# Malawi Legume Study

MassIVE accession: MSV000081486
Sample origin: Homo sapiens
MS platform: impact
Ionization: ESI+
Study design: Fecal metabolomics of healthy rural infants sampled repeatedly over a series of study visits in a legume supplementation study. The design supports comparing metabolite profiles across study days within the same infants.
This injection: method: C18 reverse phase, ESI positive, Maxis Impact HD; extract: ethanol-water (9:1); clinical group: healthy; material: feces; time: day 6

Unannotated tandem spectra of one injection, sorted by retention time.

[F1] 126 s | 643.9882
149.060:100
228.917:56
285.075:44
375.157:44
385.867:58
390.955:45
395.426:44
401.081:48
407.179:40
446.123:44
449.063:40
455.884:41
520.170:49
545.045:42
580.273:48
582.011:40
601.084:40
633.185:42

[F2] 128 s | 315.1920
105.035:12
111.056:4
149.059:100
150.061:15
157.063:3
315.192:36

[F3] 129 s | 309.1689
102.052:8
108.047:9
131.088:9
197.018:7
222.123:10
228.064:14
241.064:7
247.144:7
250.029:10
259.077:10
262.991:9
263.245:9
275.136:15
291.163:8
291.311:9
293.158:8
307.141:11
309.168:100

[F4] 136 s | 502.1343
92.049:17
108.042:15
116.069:10
124.076:9
156.012:57
160.086:12
168.204:12
184.072:9
250.919:8
279.092:8
280.993:12
330.093:12
337.862:8
348.129:13
373.017:8
387.159:10
500.248:8
502.130:100

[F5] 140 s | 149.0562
97.971:1
97.992:1
99.002:1
105.033:21
106.038:2
116.032:1
122.019:1
130.080:1
131.047:1
147.032:1
149.060:100

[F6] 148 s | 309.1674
84.080:7
120.079:7
121.065:7
195.023:8
200.068:7
201.002:7
216.143:6
229.118:7
241.022:8
247.027:6
251.054:9
263.889:8
274.150:7
275.171:8
292.160:14
305.038:8
307.159:9
309.167:100

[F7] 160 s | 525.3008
146.975:41
163.078:52
177.029:46
199.181:41
211.140:46
247.102:67
256.077:52
315.154:49
316.011:41
337.101:100
375.014:51
376.024:48
376.203:49
381.101:44
389.060:54
399.285:44
421.115:43
490.134:48

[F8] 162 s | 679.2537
243.104:12
335.153:5
337.104:70
338.113:15
344.159:6
365.093:10
365.137:100
366.139:37
367.142:7
391.179:6
394.839:6
438.278:6
447.103:6
484.772:6
497.990:5
522.627:6
577.135:7
624.463:9

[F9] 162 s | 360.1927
86.095:12
105.034:17
122.076:10
151.044:7
162.105:8
163.076:100
170.064:8
185.023:7
204.063:8
226.022:12
229.076:11
239.022:8
241.066:7
247.926:8
313.185:13
317.115:8
331.213:8
358.216:14

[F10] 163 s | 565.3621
87.046:7
89.060:55
133.084:43
177.113:6
334.116:7
337.101:13
377.776:7
397.237:7
414.809:9
423.127:7
448.125:9
498.487:6
502.150:7
503.304:13
544.175:10
547.333:100
548.349:15
565.358:42

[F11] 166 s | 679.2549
149.054:5
163.076:8
195.004:4
316.191:4
337.106:45
337.162:4
338.113:7
345.118:4
365.135:100
366.138:19
367.141:6
466.472:4
504.789:4
561.578:4
622.025:4
623.792:4
647.181:4
677.668:5

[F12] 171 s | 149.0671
93.069:7
105.034:100
114.034:6
117.055:12
120.080:7
130.064:7
131.042:7
140.945:8
146.035:9

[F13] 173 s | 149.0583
78.034:4
105.035:20
105.065:4
105.973:4
149.061:100

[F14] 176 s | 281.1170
84.081:8
107.047:31
129.109:11
136.118:9
139.158:9
145.066:11
161.059:27
187.074:25
190.120:8
215.079:8
226.083:10
229.072:14
239.108:17
252.976:9
263.078:10
265.187:8
273.152:10
281.118:100

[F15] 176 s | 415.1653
90.065:8
149.058:7
186.092:7
190.077:7
207.061:7
209.047:9
245.069:76
246.065:10
263.084:92
272.100:13
281.095:10
311.112:7
321.163:7
327.060:8
338.677:10
358.820:7
373.096:21
415.162:100

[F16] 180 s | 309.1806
82.066:11
83.084:15
85.029:10
98.073:10
126.091:100
138.092:31
166.084:60
178.124:10
181.122:10
184.098:94
185.100:34
230.163:11
235.143:12
240.031:11
251.070:11
291.169:68
292.181:14
309.177:55

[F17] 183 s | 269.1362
99.046:7
107.050:10
129.048:9
165.095:9
186.103:7
189.024:8
233.152:7
243.123:10
247.080:7
249.085:10
250.102:12
250.940:7
253.045:9
253.140:9
262.026:10
262.893:8
265.016:9
269.135:100

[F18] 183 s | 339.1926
136.073:3
164.070:10
182.082:10
183.086:3
337.104:100

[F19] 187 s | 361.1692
105.034:16
126.050:9
143.016:9
149.026:11
163.074:100
175.012:10
175.074:9
208.074:10
220.135:20
226.041:9
238.062:10
247.092:9
304.193:10
312.701:11
317.134:9
322.014:9
340.120:13
361.167:41

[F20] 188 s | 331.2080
105.034:4
149.060:100
150.063:10
166.092:3
173.065:3
179.082:2
206.076:2
249.094:3
267.106:6
277.092:2
277.185:3
295.096:11
307.147:3
329.194:5
331.209:84

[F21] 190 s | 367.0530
183.063:22
218.037:12
244.042:7
245.044:9
246.031:10
247.046:6
268.064:6
276.011:6
277.003:6
280.033:6
308.006:10
321.009:8
349.040:69
350.045:18
351.034:14
365.058:8
365.136:100
367.052:11

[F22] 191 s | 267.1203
121.101:5
130.968:5
136.059:3
149.086:4
165.043:5
173.096:5
174.117:5
178.016:4
193.091:5
209.072:4
215.028:5
222.011:4
231.007:6
237.052:4
237.084:5
249.114:3
249.151:5
267.120:100

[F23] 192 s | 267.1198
83.060:9
107.051:6
124.989:8
128.036:11
136.958:8
140.926:8
140.999:7
169.022:10
205.122:7
214.084:6
214.144:9
221.150:6
233.124:6
238.999:9
251.118:8
255.148:10
263.075:6
267.119:100

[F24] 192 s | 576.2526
164.073:9
174.130:10
180.097:12
196.096:100
197.097:10
232.031:9
271.145:11
303.167:42
310.041:9
321.182:16
409.185:10
492.653:9
535.195:10
543.556:9
545.207:11
559.240:15
574.271:11
574.338:9

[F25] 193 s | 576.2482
134.097:11
137.012:12
156.014:22
180.105:22
196.098:100
244.069:13
253.135:11
303.173:83
304.173:15
313.152:13
321.181:44
326.963:13
330.036:12
337.119:23
365.129:34
366.137:11
554.469:12
558.250:23

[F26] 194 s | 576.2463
108.044:7
120.833:7
158.084:7
180.080:8
180.103:21
181.107:9
190.091:12
196.096:100
197.100:14
256.073:11
303.168:43
305.182:10
319.174:8
321.175:23
322.183:18
365.130:9
558.242:16
573.338:19

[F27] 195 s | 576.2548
150.092:7
168.101:6
180.092:5
196.097:100
197.106:5
214.071:6
256.078:8
303.174:22
321.179:31
337.108:14
365.129:6
391.123:5
448.945:5
558.238:9
562.376:5
570.321:5
570.753:5
574.236:7

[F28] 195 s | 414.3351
83.044:8
133.016:12
141.005:10
172.096:12
177.117:11
216.129:10
216.178:9
221.078:11
257.995:10
287.062:9
322.177:9
339.116:10
340.955:9
341.125:9
380.050:10
391.041:10
393.203:9
414.336:100

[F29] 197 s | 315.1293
105.033:10
149.060:100
150.063:14

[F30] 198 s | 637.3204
139.051:8
232.024:7
244.143:7
285.160:17
294.137:9
325.157:7
326.160:8
343.164:50
344.171:89
344.249:7
345.176:11
346.191:9
470.258:9
471.268:8
488.495:7
512.241:8
514.255:9
637.322:100

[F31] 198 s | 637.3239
171.089:6
180.102:6
270.137:6
271.139:8
285.159:7
299.173:12
333.063:6
337.101:6
343.167:49
344.173:71
345.182:28
470.261:19
471.267:7
501.493:6
514.253:10
548.883:6
634.322:6
637.324:100

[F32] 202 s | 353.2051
83.074:7
126.093:12
129.105:6
136.077:18
137.079:5
154.998:6
164.069:72
182.057:7
182.082:100
215.025:5
225.068:5
231.991:6
252.118:5
262.943:11
290.142:5
292.041:6
304.685:7
351.214:8

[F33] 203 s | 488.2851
121.065:10
123.081:10
130.088:12
173.026:11
173.124:11
178.097:16
196.108:100
197.108:18
269.089:10
286.137:13
317.150:22
333.079:12
337.100:11
365.029:11
403.365:11
444.544:12
474.360:49
486.264:19

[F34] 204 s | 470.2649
83.091:5
110.071:6
136.088:6
166.087:6
213.140:6
230.206:7
272.155:9
285.161:14
303.178:6
344.179:9
345.182:41
371.076:7
381.301:5
408.098:5
467.294:8
468.204:6
468.299:7
470.265:100

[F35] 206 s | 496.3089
125.062:2
141.013:2
146.180:2
184.029:2
223.153:3
291.976:3
330.227:3
372.167:3
397.124:4
398.296:5
398.342:100
399.348:25
400.350:5
406.987:3
409.051:4
453.188:3
494.232:5
496.311:17

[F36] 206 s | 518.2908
115.960:6
131.078:6
177.097:6
223.037:6
244.930:6
247.090:9
247.149:6
285.136:6
338.120:12
361.665:6
376.197:6
393.167:11
398.343:100
399.343:25
400.360:6
510.924:9
515.340:10
518.291:70

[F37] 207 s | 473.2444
121.090:8
124.075:8
168.064:23
180.102:100
181.107:10
280.168:9
303.173:34
304.173:12
346.135:10
347.161:60
348.015:10
361.708:9
385.157:9
470.267:10
471.205:8
471.276:11
471.313:8
473.246:33

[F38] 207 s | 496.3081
132.049:2
184.071:2
194.980:2
273.164:3
293.214:2
337.102:5
351.140:3
365.169:2
398.342:100
399.346:27
400.358:4
416.352:4
451.013:2
453.254:3
475.364:9
476.256:2
494.224:4
496.312:31

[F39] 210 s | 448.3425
108.050:3
128.066:4
143.111:4
147.122:6
161.130:5
207.028:3
212.122:3
221.011:3
255.055:3
265.151:3
273.220:13
428.318:6
429.322:4
430.331:100
431.336:36
432.342:6
446.234:6
448.338:50

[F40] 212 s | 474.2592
110.073:3
120.082:7
126.092:4
127.097:3
138.083:5
168.102:4
180.102:100
181.102:8
184.109:3
287.135:3
303.169:3
305.186:12
333.085:3
347.161:5
447.176:3
459.300:4
472.258:6
474.260:22

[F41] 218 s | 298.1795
83.087:73
90.057:9
126.091:100
127.082:9
166.087:12
180.098:11
182.078:9
195.041:9
211.126:21
212.127:17
213.141:12
225.138:22
257.130:9
257.248:18
268.166:9
272.149:11
285.160:15
298.177:67

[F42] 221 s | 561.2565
156.012:3
180.102:100
181.105:12
256.074:2
305.186:47
306.189:8

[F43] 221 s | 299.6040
83.086:82
84.090:12
121.083:12
122.078:11
126.091:98
127.092:12
166.094:13
173.031:10
180.074:15
180.101:100
200.094:11
213.047:16
232.002:13
246.069:32
250.005:24
269.150:14
271.164:11
285.162:14

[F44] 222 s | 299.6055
83.087:27
84.082:9
108.082:10
126.092:100
166.086:12
178.086:15
180.102:56
206.192:10
211.119:12
213.127:10
234.001:9
248.080:9
256.130:10
260.036:9
263.077:12
271.145:9
285.165:15
294.015:13

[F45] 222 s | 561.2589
126.092:3
156.011:2
180.102:100
181.106:12
256.074:3
305.186:46
306.189:11

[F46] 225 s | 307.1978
122.095:25
126.079:9
153.829:6
164.108:13
173.131:5
180.099:11
181.108:5
182.118:100
184.122:4
210.014:5
220.036:5
239.090:5
247.159:5
247.182:17
287.133:5
291.191:6
305.141:6
307.201:75

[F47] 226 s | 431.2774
105.034:10
140.021:7
155.006:8
172.003:7
228.056:8
245.043:10
248.159:9
255.182:8
260.164:8
263.118:7
275.165:7
327.162:7
355.264:8
371.020:9
381.110:7
414.330:15
429.314:11
431.280:100

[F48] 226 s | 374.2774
91.053:10
109.064:11
119.085:13
149.067:18
153.096:17
161.134:26
171.115:18
175.114:19
199.153:13
231.141:12
250.935:13
259.157:12
337.248:13
343.264:17
346.170:12
355.264:100
356.272:63
374.280:22

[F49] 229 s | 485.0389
120.010:15
237.994:10
248.009:36
250.007:12
265.036:11
281.998:14
283.009:10
300.023:19
306.992:11
349.014:11
351.022:12
367.014:12
371.031:10
396.987:100
397.989:12
398.984:29
401.035:24
413.015:18

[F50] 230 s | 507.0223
110.069:11
119.086:14
146.102:9
180.100:18
236.731:10
240.032:54
273.214:20
313.217:10
331.206:11
343.769:11
412.942:10
428.326:13
434.299:10
461.545:12
474.284:10
488.338:15
505.305:12
507.021:100

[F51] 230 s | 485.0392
120.011:43
248.013:61
250.009:20
263.974:19
282.008:21
291.981:35
300.024:27
304.991:23
323.026:27
350.983:55
369.027:35
382.345:19
396.988:100
397.996:42
398.996:54
401.040:31
413.019:38
485.035:48

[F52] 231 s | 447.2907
109.099:9
136.113:10
136.907:8
188.101:8
224.106:8
258.148:9
274.234:8
282.050:12
320.063:8
337.109:13
365.124:8
396.750:9
403.010:9
428.314:13
429.314:15
430.334:19
445.232:17
447.295:100

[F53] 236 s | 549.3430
117.930:4
197.107:6
201.170:5
212.191:4
227.155:7
241.169:5
256.185:4
299.176:47
300.183:71
301.192:26
302.195:7
329.250:4
337.104:16
424.268:13
425.263:20
426.272:11
547.332:8
549.344:100

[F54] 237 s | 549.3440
197.108:3
211.118:2
225.138:6
227.154:2
228.162:2
241.170:3
271.144:4
285.174:2
299.100:2
299.175:36
300.183:48
301.190:20
337.102:6
424.261:5
425.265:8
426.272:4
547.325:2
549.344:100

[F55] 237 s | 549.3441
210.114:2
225.139:6
226.144:3
227.154:5
228.160:2
241.167:3
271.147:2
285.158:3
299.176:40
300.182:53
301.189:11
302.195:2
337.106:4
424.261:5
425.269:12
426.272:5
547.331:3
549.345:100

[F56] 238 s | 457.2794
123.093:50
140.069:18
141.127:9
153.101:8
165.102:83
166.111:13
180.103:100
181.107:13
195.095:13
236.065:10
247.090:10
256.103:8
305.193:26
306.188:17
330.159:9
410.982:8
430.748:8
437.195:10

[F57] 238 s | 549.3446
197.107:2
211.125:2
225.142:4
226.136:2
241.173:2
271.146:3
285.160:4
299.176:36
300.183:62
301.187:14
302.188:2
337.108:3
424.258:7
425.265:12
426.271:5
427.273:2
547.321:3
549.345:100

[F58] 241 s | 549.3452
197.108:2
198.120:2
211.128:2
225.139:4
227.154:2
241.172:3
271.143:2
285.166:2
299.177:42
300.184:62
301.189:19
302.192:3
424.257:5
425.272:8
426.275:12
427.274:2
547.334:3
549.344:100

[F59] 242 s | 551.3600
225.138:8
227.157:6
241.170:6
271.148:5
272.150:6
285.161:6
299.175:66
300.183:68
301.139:4
301.189:49
302.182:6
376.001:4
424.260:7
425.262:12
426.274:33
427.276:13
549.343:100
551.359:87

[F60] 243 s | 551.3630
122.098:5
126.091:6
180.100:8
184.064:6
227.148:6
299.175:12
300.181:50
301.189:69
302.193:8
337.117:9
409.064:5
424.262:15
425.267:17
426.275:72
427.273:6
456.158:6
549.352:32
551.356:100

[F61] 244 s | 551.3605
122.095:4
126.094:7
180.102:5
271.142:5
300.185:19
301.191:53
302.193:9
338.110:6
424.268:9
425.270:5
426.274:66
427.279:11
428.277:5
480.727:4
548.365:5
549.274:6
549.347:32
551.364:100

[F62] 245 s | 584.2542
212.118:10
226.026:10
230.131:46
242.128:32
260.138:58
261.032:10
261.140:20
302.150:100
303.161:43
337.117:15
428.162:10
428.242:25
451.088:10
464.238:18
477.142:11
519.735:10
528.182:12
581.366:13

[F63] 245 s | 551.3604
225.146:4
241.164:7
259.189:6
273.164:6
299.178:13
300.180:20
301.190:44
302.192:8
327.028:5
425.331:6
426.279:41
427.273:4
463.557:6
472.723:4
548.592:4
549.342:8
549.388:5
551.360:100

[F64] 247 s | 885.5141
305.127:10
315.195:8
343.171:11
393.156:8
410.682:8
441.158:8
482.545:9
509.034:8
552.618:9
591.290:10
619.110:8
633.033:9
636.332:8
683.783:9
760.451:13
801.339:9
883.486:11
885.511:100

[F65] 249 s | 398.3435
133.101:3
180.105:5
193.135:4
200.129:5
208.031:4
231.051:3
293.183:4
303.703:4
317.124:3
331.213:5
337.112:4
355.204:3
381.284:4
382.257:4
387.180:4
396.264:3
396.328:34
398.342:100

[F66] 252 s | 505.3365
123.118:4
210.092:5
231.056:5
287.034:4
305.190:5
323.051:4
362.042:4
373.190:7
413.028:4
433.267:4
442.261:4
444.318:10
454.316:4
457.319:5
470.314:4
492.214:6
502.262:4
505.337:100

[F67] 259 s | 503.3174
126.091:8
147.117:8
157.097:9
170.086:10
180.101:8
184.941:10
208.972:9
227.057:9
246.070:8
260.918:14
302.188:9
333.952:8
412.245:9
416.893:9
473.974:8
481.932:8
487.277:9
503.319:100

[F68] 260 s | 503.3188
85.025:7
145.062:7
149.073:8
180.104:7
199.149:7
211.128:8
258.132:7
272.117:11
273.217:9
322.100:9
332.174:9
337.103:7
345.171:8
430.284:9
441.188:7
484.366:7
485.056:7
503.323:100

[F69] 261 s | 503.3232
119.087:15
153.079:11
177.125:9
232.075:9
237.010:10
238.023:10
247.941:9
256.016:9
273.219:13
277.219:9
303.111:10
323.243:9
338.968:10
445.247:9
462.328:11
463.205:10
501.322:13
503.321:100

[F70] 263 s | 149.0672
84.044:14
88.955:21
90.899:12
105.034:100
132.004:13
140.898:17
146.029:14

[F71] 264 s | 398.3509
119.084:66
129.057:75
166.157:100
179.001:66
200.124:100
203.005:61
215.023:93
217.122:61
218.130:66
234.148:66
272.144:64
297.932:64
337.146:82
341.114:68
355.060:73
358.828:70
366.692:70
370.273:68

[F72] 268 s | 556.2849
156.013:9
157.014:8
158.009:9
166.087:8
258.075:8
301.154:7
337.109:9
338.254:34
339.259:8
369.227:8
401.288:8
409.423:8
452.978:8
498.988:7
528.279:8
541.398:11
554.337:12
556.281:100

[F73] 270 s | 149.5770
80.996:12
105.034:100
106.038:9
137.040:10
139.098:7

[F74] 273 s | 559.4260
117.091:82
175.130:31
180.118:21
233.179:50
239.118:20
257.153:24
289.193:24
296.018:22
318.984:20
349.255:38
473.681:25
479.267:21
513.276:31
530.259:31
539.315:24
541.392:100
542.383:25
557.323:26
